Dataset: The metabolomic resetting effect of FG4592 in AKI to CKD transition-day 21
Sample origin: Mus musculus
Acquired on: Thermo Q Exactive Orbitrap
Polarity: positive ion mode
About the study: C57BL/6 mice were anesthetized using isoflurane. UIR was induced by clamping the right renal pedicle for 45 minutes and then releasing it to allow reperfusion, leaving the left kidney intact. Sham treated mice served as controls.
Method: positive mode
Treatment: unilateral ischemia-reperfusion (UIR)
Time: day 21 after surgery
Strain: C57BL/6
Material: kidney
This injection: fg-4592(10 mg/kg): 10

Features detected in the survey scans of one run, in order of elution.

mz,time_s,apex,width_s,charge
107.1,298,4.8e5,21,1
190.0,298,4.7e5,15,-
237.2,298,4.3e5,17,-
100.1,298,2.4e5,30,-
127.0,299,1.9e6,6,1
123.1,299,1.4e6,9,-
264.1,299,5.3e5,8,-
119.1,299,4.1e5,39,-
137.1,299,3.1e5,6,-
378.1,299,3.0e5,8,-
112.1,299,2.1e5,46,-
145.0,301,1.8e6,9,1
127.0,301,1.8e6,12,-
185.1,301,1.9e5,8,-
123.1,302,1.2e6,11,-
190.1,302,5.6e5,8,-
144.1,302,4.7e5,12,-
107.1,302,4.3e5,11,1
84.1,302,2.3e5,6,-
246.1,302,2.2e5,14,-
195.1,302,1.9e5,49,-
152.1,304,2.1e6,6,1
171.1,304,2.0e6,14,-
102.1,304,1.6e6,8,-
138.0,304,1.5e6,6,1
224.1,304,1.1e6,6,1
183.0,304,1.1e6,6,-
291.1,304,5.9e5,6,-
158.1,304,3.7e5,8,-
221.1,304,3.7e5,9,-
138.0,304,3.4e5,6,-
168.1,304,2.0e5,11,-
158.1,304,1.8e5,9,-
141.1,304,1.6e5,35,-
204.1,304,1.6e5,23,-
364.1,304,1.5e5,9,-
89.1,304,1.5e5,52,-
163.1,304,1.5e5,29,-
127.0,305,1.9e6,11,1
128.1,305,9.5e5,6,-
